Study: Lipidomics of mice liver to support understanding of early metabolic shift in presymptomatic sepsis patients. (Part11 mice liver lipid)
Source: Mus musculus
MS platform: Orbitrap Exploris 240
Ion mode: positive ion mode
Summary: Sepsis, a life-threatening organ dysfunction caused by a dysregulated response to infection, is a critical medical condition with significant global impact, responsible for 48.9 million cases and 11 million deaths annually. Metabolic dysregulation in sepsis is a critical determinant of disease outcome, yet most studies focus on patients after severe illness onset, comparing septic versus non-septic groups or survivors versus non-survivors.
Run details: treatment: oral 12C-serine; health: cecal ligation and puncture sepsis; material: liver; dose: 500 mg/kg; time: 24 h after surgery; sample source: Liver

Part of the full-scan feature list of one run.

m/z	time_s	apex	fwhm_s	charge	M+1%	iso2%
771.576	566	3.7e6	10	2	98	-
1185.351	566	2.5e6	9	2	141	-
1159.848	566	2.0e6	8	-	-	-
203.086	566	1.9e6	10	-	-	-
783.067	566	3.4e6	11	1	29	-
1151.363	567	2.3e6	8	-	-	-
844.536	568	3.0e6	13	1	54	-
1160.349	568	2.0e6	8	-	-	-
730.540	568	2.0e6	10	1	50	-
780.562	568	2.0e6	9	-	-	-
850.556	568	2.5e6	13	-	-	-
760.467	568	2.3e6	11	-	-	-
818.279	570	7.6e6	9	1	77	66
610.185	572	2.9e6	9	1	59	44
560.502	576	7.8e6	9	1	37	8
611.608	576	2.2e6	8	1	45	-
521.512	577	3.4e6	9	1	21	-
576.475	577	2.5e6	8	1	42	14
538.519	578	1.4e7	9	1	39	8
520.509	579	9.0e6	10	-	-	-
849.560	580	3.6e6	12	-	-	-
768.554	580	2.8e6	10	1	49	-
814.535	581	5.6e6	12	-	-	-
810.600	582	8.1e8	9	1	51	14
792.554	582	2.0e8	9	1	51	14
786.601	582	8.9e7	12	1	49	14
848.556	582	7.3e6	12	-	-	-
832.582	583	2.8e7	12	1	56	-
202.078	583	7.1e6	10	1	13	-
815.537	583	3.4e6	11	1	27	-
808.583	586	3.6e6	16	1	53	-
836.616	588	3.0e7	10	1	53	15
894.186	588	3.2e6	9	1	88	74
818.568	589	2.1e6	9	-	-	-
858.599	589	1.9e6	7	1	53	-
603.439	591	2.3e6	9	1	42	12
587.465	593	2.4e6	10	-	-	-
733.620	601	2.0e6	10	1	43	12
1224.876	603	3.4e6	11	1	67	-
876.569	603	2.4e6	15	1	57	-
202.078	605	9.0e6	11	1	12	-
768.555	605	3.9e6	9	1	44	-
798.091	605	5.1e6	10	2	62	-
809.084	605	3.6e6	12	1	20	-
1201.880	605	3.2e6	8	2	72	-
806.076	606	4.1e6	10	2	67	-
1225.379	606	3.4e6	11	-	-	-
203.086	606	1.8e6	11	-	-	-
786.600	606	1.6e9	10	1	48	13
809.585	606	2.2e7	14	-	-	-
1190.388	606	3.5e6	8	2	140	-
1224.376	606	2.4e6	10	-	-	-
797.592	607	5.2e6	10	-	-	-
1198.374	607	2.6e6	7	2	126	-
1201.379	607	2.5e6	8	-	-	-
805.575	608	4.1e6	11	1	68	-
870.552	608	3.1e6	15	-	-	-
808.582	609	4.5e7	14	-	-	-
824.556	609	1.2e7	14	1	49	21
812.616	611	2.5e7	12	1	50	15
718.538	611	1.1e7	11	1	45	12
658.540	613	3.7e6	11	1	49	13
608.525	614	1.4e7	9	1	40	10
663.496	615	3.1e6	9	1	42	13
679.471	615	2.1e6	11	-	-	-
613.480	616	1.1e7	13	1	44	9
629.454	616	8.0e6	13	1	42	14
636.556	616	4.1e6	11	1	40	10
774.253	623	2.5e6	9	1	74	59
834.220	625	8.7e6	9	1	79	63
848.615	626	3.4e6	9	1	60	18
807.509	626	1.9e6	10	-	-	-
684.556	627	3.9e6	9	1	55	-
768.553	627	4.0e8	9	1	48	13
791.539	627	6.3e6	12	-	-	-
202.078	629	4.2e6	12	1	11	-
806.507	629	3.9e6	10	-	-	-
774.601	629	2.5e6	11	1	47	-
998.288	629	4.7e7	10	1	90	85
841.643	629	2.9e6	11	1	59	-
1054.352	629	2.7e6	12	1	106	96
680.480	630	2.8e7	9	1	48	12
790.535	630	1.3e7	12	-	-	-
744.553	630	4.5e6	10	1	46	10
764.575	630	3.4e6	9	-	-	-
750.558	630	2.2e6	9	1	48	23
736.543	631	6.3e7	10	1	52	14
663.454	631	4.1e7	9	1	48	12
708.511	631	2.6e7	10	1	48	13
706.496	631	4.0e6	7	1	53	-
1027.320	631	2.9e6	10	1	87	50
1026.319	631	2.8e6	11	-	-	-
792.542	631	1.9e6	12	-	-	-
722.527	633	9.9e6	10	1	48	13
685.435	633	4.1e6	10	1	48	14
794.569	634	9.0e6	11	1	53	16
701.409	635	3.0e6	10	1	42	-
676.588	651	5.8e6	10	1	46	12
613.480	651	1.9e6	9	1	44	10
639.496	652	3.6e7	10	1	44	10
662.572	652	1.8e7	9	1	46	12
657.473	652	3.3e6	10	-	-	-
720.590	653	2.1e6	10	1	44	12
634.541	653	4.0e7	9	1	44	11
1256.002	653	3.9e6	9	1	91	42
202.078	653	1.9e6	10	1	11	-
744.554	654	5.9e7	10	1	46	12
655.470	654	2.4e7	10	1	44	-
836.616	654	6.2e6	9	1	55	19
774.601	654	4.5e6	11	1	47	15
766.536	654	3.8e6	11	-	-	-
812.616	655	5.3e7	10	1	52	15
834.598	655	3.1e6	9	1	50	-
746.606	663	1.9e6	18	1	47	12
663.496	692	3.4e6	11	1	46	-
679.470	692	2.5e6	11	1	51	-
658.541	693	5.0e6	11	1	44	-
800.616	702	2.5e6	14	1	50	14
770.569	705	3.2e6	12	1	47	13
684.556	709	2.4e6	14	1	45	-
785.653	719	7.1e6	13	1	50	13
759.637	719	4.5e6	13	1	49	13
684.203	735	2.5e6	11	1	65	47
811.669	750	3.4e6	13	1	58	17
634.541	750	3.2e6	12	1	41	11
639.496	750	3.1e6	11	1	46	11
655.470	750	2.4e6	11	1	41	13
892.298	750	4.4e6	11	1	80	72
810.598	752	1.9e6	14	1	48	-
788.616	753	4.9e7	15	1	48	13
660.556	765	1.8e6	15	-	-	-
615.496	767	2.3e6	12	1	43	9
610.541	768	2.4e6	13	1	41	9
631.470	786	1.5e7	7	1	41	14
652.588	786	7.6e6	6	1	46	11
639.575	786	6.1e6	6	1	23	4
610.540	786	7.5e7	5	1	42	9
615.496	786	4.4e7	7	1	40	10
1208.002	786	7.4e6	5	1	91	40
575.503	786	3.1e6	6	1	46	10
313.274	786	2.1e6	5	1	22	-
774.252	788	2.4e6	5	1	75	61
787.668	790	5.6e6	7	1	52	16
761.652	790	2.4e6	6	1	47	-
1234.018	790	2.0e6	3	1	67	26
1073.308	791	1.0e8	4	1	93	58
1072.307	791	9.3e7	4	-	-	-
814.632	791	1.5e7	5	1	47	12
1100.338	791	5.9e6	4	1	109	100
202.078	791	5.7e6	5	1	12	-
1114.347	791	3.2e6	4	1	96	75
1128.370	792	9.2e6	5	1	108	106
746.569	792	5.1e6	5	1	41	16
636.556	792	1.5e8	5	1	45	10
641.511	792	6.3e7	5	1	41	10
664.587	792	2.3e7	5	1	46	13
657.485	792	2.1e7	6	1	43	14
619.530	792	3.9e6	5	1	53	15
984.236	792	2.5e6	4	-	-	-
985.236	792	2.5e6	5	1	92	53
678.603	793	1.5e7	5	1	43	11
1260.034	793	1.1e7	5	1	84	40
848.272	793	4.7e6	4	1	74	65
601.519	793	3.7e6	5	1	43	-
692.618	793	3.3e6	5	1	56	-
799.669	795	4.0e6	5	1	54	-
796.585	796	4.0e6	5	1	61	24
773.653	797	3.4e6	5	1	48	12
536.613	797	2.6e6	4	1	41	-
662.572	804	3.7e6	8	1	43	-
667.528	804	3.6e6	4	1	49	12
683.501	804	2.1e6	4	1	41	-
984.237	809	3.1e6	4	1	92	89
691.527	812	5.4e6	3	1	47	-
686.572	812	4.6e6	3	1	49	-
707.501	812	2.8e6	5	-	-	-
708.509	812	2.7e6	7	-	-	-
924.270	812	2.6e6	3	1	80	72
966.316	814	1.6e7	3	1	87	76
903.654	815	1.9e6	4	1	48	-
813.684	816	2.0e8	4	1	53	15
835.666	816	3.3e7	5	1	54	15
851.640	816	5.2e6	5	1	49	24
652.551	816	2.6e6	4	1	44	-
688.586	816	1.8e6	5	1	57	-
1146.326	817	8.1e7	3	1	109	107
202.078	817	9.1e6	4	1	10	-
1202.389	817	7.1e6	4	1	113	-
1174.355	817	3.3e6	4	1	109	-
1189.368	817	2.6e6	3	1	79	59
1188.366	817	2.2e6	4	-	-	-
787.668	817	1.5e8	4	1	51	14
809.651	817	2.6e7	4	1	50	14
825.623	817	4.3e6	4	1	32	18
1378.157	818	2.0e6	3	1	93	-
816.647	818	6.1e6	6	1	45	15
758.221	818	5.4e6	3	-	-	-
759.222	818	4.4e6	3	1	72	39
591.496	819	1.3e7	4	1	43	7
607.470	819	5.1e6	3	1	42	12
1160.002	819	5.1e6	3	1	81	29
586.540	819	3.4e6	4	1	43	-
551.503	819	2.8e6	4	1	36	-
1186.018	820	2.9e6	3	1	80	36
612.556	822	4.1e7	4	1	40	9
617.511	822	3.2e7	4	1	41	9
633.486	822	1.2e7	5	1	41	12
1212.034	822	1.1e7	3	1	80	35
640.584	822	7.7e6	7	1	41	10
654.603	822	6.4e6	4	1	40	8
577.519	822	4.0e6	4	1	47	10
663.454	822	3.4e6	55	1	50	11
668.618	822	2.5e6	4	1	49	10
595.530	822	2.1e6	4	1	48	-
680.480	822	2.1e6	41	1	50	13
704.619	823	3.2e6	4	1	47	12
1262.050	823	1.9e6	3	1	84	-
662.572	824	2.3e7	4	1	44	12
667.527	824	1.4e7	4	1	47	12
683.501	824	5.0e6	4	1	46	32
690.603	824	4.4e6	3	1	48	12
922.290	824	3.3e6	3	-	-	-
923.291	824	3.3e6	3	-	-	-
1238.050	824	3.5e6	3	1	86	27
638.572	826	4.3e7	4	1	44	-
643.527	826	2.9e7	5	1	46	10
659.501	826	1.1e7	5	1	40	15
666.603	826	6.8e6	4	1	43	-
680.619	826	5.1e6	4	1	47	11
1264.063	826	4.1e6	4	1	85	39
925.271	826	2.5e6	3	1	90	50
603.535	826	1.9e6	5	1	45	12
620.598	828	1.5e7	5	1	42	10
642.580	828	1.1e7	3	1	44	9
693.687	828	5.2e6	5	1	51	13
602.587	828	4.8e6	5	1	39	11
594.582	829	5.8e6	4	1	42	10
616.564	829	4.1e6	4	1	45	9
576.571	829	2.3e6	4	1	49	9
667.671	829	2.1e6	4	1	47	12
815.700	830	1.0e7	4	1	49	14
832.663	830	2.7e6	4	1	47	15
810.682	830	2.4e6	4	1	50	17
664.588	832	6.3e6	4	1	50	-
669.543	832	5.5e6	4	1	43	9
789.684	832	3.9e6	5	1	48	13
806.648	832	3.2e6	4	1	50	14
784.667	832	3.2e6	4	1	55	18
685.517	832	2.7e6	4	1	42	14
1026.193	832	2.2e6	4	1	93	94
646.613	833	8.2e6	4	1	49	11
668.595	833	6.9e6	4	1	47	12
719.702	833	2.9e6	4	1	56	15
628.603	833	2.2e6	4	1	45	10
642.581	835	2.7e6	5	1	46	-
1220.345	835	5.1e7	3	1	120	-
1277.409	835	6.2e6	3	1	99	77
1276.408	835	4.7e6	3	-	-	-
801.684	836	1.3e7	5	1	51	17
736.543	836	1.1e7	64	1	51	14
1248.373	836	2.4e6	3	1	104	105
269.226	837	2.1e6	4	1	22	-
1040.336	838	1.1e7	4	1	98	90
622.614	841	3.6e6	4	1	41	10
1176.210	841	3.1e6	4	1	110	-
644.595	841	2.2e6	4	1	44	-
1117.244	846	2.8e6	3	1	97	64
1116.243	846	2.4e6	3	-	-	-
634.614	846	2.3e6	4	1	45	9
656.596	846	2.2e6	4	1	44	10
996.309	847	1.9e6	4	1	91	79
1177.210	849	2.1e6	4	1	103	74
680.583	849	2.0e6	4	1	44	12
1176.210	849	1.8e6	4	-	-	-
832.240	849	1.8e6	3	1	82	64
1294.364	852	3.6e7	3	1	119	-
1350.427	852	3.7e6	4	1	124	-
202.078	852	2.2e6	7	1	9	-
815.700	853	3.0e7	5	1	52	16
837.682	853	4.8e6	5	1	50	16
619.527	855	2.1e7	4	1	40	9
614.572	855	8.3e6	4	1	43	10
1216.065	855	8.2e6	3	1	89	35
635.501	855	6.4e6	5	1	43	14
579.535	855	5.4e6	4	1	40	10
642.603	855	1.9e6	3	1	42	9
647.459	856	3.0e6	4	1	50	11
645.543	857	2.4e6	4	1	42	9
640.588	857	1.8e6	5	1	43	-
1114.354	858	7.2e6	4	1	107	103
671.559	858	1.9e6	4	1	48	12
666.603	858	1.8e6	4	1	50	24
744.592	859	4.8e6	5	1	53	15
749.548	859	3.1e6	4	1	60	18
648.629	862	5.2e7	4	1	46	11
670.611	862	3.2e7	4	1	45	12
721.718	862	2.0e7	4	1	53	13
630.618	862	1.4e7	4	1	49	10
686.585	862	5.1e6	4	1	47	16
707.704	862	3.8e6	4	1	49	13
1318.232	862	3.3e6	3	1	92	45
622.613	863	1.8e7	5	1	43	9
695.702	863	7.4e6	4	1	51	11
604.603	863	6.1e6	4	1	45	10
1292.217	863	1.9e6	3	1	92	40
644.595	864	1.3e7	4	1	44	10
660.569	864	1.9e6	4	1	45	15
1424.446	866	2.8e6	3	1	133	-
1368.383	867	2.2e7	3	1	131	-
650.645	873	5.2e6	5	1	47	12
672.627	873	3.5e6	4	1	46	11
269.226	874	5.1e7	5	1	22	2
1188.373	875	5.4e6	4	1	116	104
658.611	879	3.2e6	4	1	48	11
636.629	879	3.1e6	4	1	45	10
1442.402	880	1.2e7	4	1	138	-
647.559	886	9.1e6	4	1	43	11
642.603	886	4.2e6	4	1	42	10
663.533	886	3.4e6	4	1	42	13
1263.393	890	3.9e6	4	1	105	71
1262.393	890	3.1e6	4	-	-	-
650.645	894	9.3e6	4	1	49	12
672.627	894	8.8e6	4	1	46	11
723.734	894	3.3e6	4	1	56	14
632.634	894	2.7e6	4	1	44	11
772.685	896	1.4e7	13	1	53	17
758.670	896	2.2e6	7	1	59	16
699.596	896	1.3e7	7	1	47	13
721.578	896	9.5e6	8	1	48	14
744.654	896	3.4e6	5	1	51	15
737.546	896	2.8e6	23	1	44	20
812.655	904	1.1e7	4	1	63	18
817.610	904	6.0e6	4	1	60	18
868.718	904	4.2e6	5	1	63	22
840.686	904	3.3e6	4	1	59	20
833.584	904	2.9e6	4	1	54	20
854.702	904	2.3e6	4	1	61	23
1336.411	904	2.1e6	4	1	130	-
1467.006	913	5.4e6	4	1	91	46
1411.431	916	1.9e6	3	1	108	83
1469.022	926	1.9e6	5	1	98	46
816.707	928	2.4e6	7	1	61	28
842.723	931	5.5e6	7	1	59	21
863.652	931	2.3e6	6	1	56	22
847.678	932	3.1e6	6	1	59	16
898.784	932	2.7e6	7	1	56	20
868.739	934	1.5e7	5	1	61	22
873.694	934	7.7e6	5	1	60	18
924.801	934	6.0e6	5	1	68	24
889.668	934	4.8e6	5	1	59	25
910.786	934	2.9e6	5	1	62	22
892.739	934	2.6e6	11	1	62	-
918.754	935	6.4e6	7	1	65	-
923.710	935	3.1e6	7	1	65	-
939.684	936	2.4e6	10	1	65	-
974.816	936	2.1e6	7	1	63	-
894.754	937	1.9e7	5	1	61	26
899.710	937	8.3e6	5	1	65	22
950.817	937	7.3e6	5	1	68	25
915.683	937	5.7e6	5	1	58	26
936.801	937	3.5e6	5	1	62	26
923.788	937	2.3e6	5	-	-	-
944.770	938	8.5e6	5	1	64	31
949.726	939	3.9e6	4	1	65	22
965.699	939	3.5e6	4	1	66	34
1000.833	939	3.0e6	4	1	67	27
792.707	945	3.2e6	5	1	50	17
823.679	946	4.2e6	5	1	59	17
839.654	946	2.3e6	5	1	57	21
818.723	947	9.8e6	5	1	53	22
874.784	947	4.9e6	6	1	58	18
941.699	947	2.5e6	5	1	62	-
860.770	947	1.9e6	5	1	62	20
865.668	947	5.5e6	6	1	56	25
925.725	947	4.0e6	6	1	59	18
948.799	947	2.0e6	6	-	-	-
977.836	947	1.9e6	6	-	-	-
849.694	948	9.9e6	7	1	59	21
886.786	948	5.0e6	7	1	64	20
844.739	949	2.8e7	7	1	57	22
900.800	949	1.2e7	7	1	63	20
875.710	950	1.9e7	7	1	63	20
912.801	950	9.8e6	7	1	64	26
891.684	950	9.6e6	6	1	60	22
870.754	951	6.1e7	7	1	62	23
926.816	951	2.1e7	7	1	63	23
901.725	953	1.7e7	5	1	65	20
924.801	953	1.3e7	5	1	66	-
917.699	953	9.2e6	5	1	58	25
896.770	953	7.0e7	5	1	64	-
952.832	953	2.1e7	5	1	65	23
938.817	953	1.0e7	5	1	64	23
202.078	953	3.3e6	9	1	12	-
700.628	954	1.0e7	9	1	47	14
683.601	954	1.8e6	8	1	43	13
756.690	955	8.9e6	9	1	51	17
728.658	955	3.2e6	9	1	48	13
742.674	955	2.4e6	10	1	54	13
920.770	955	2.8e7	5	1	66	-
946.786	955	1.4e7	4	1	66	-
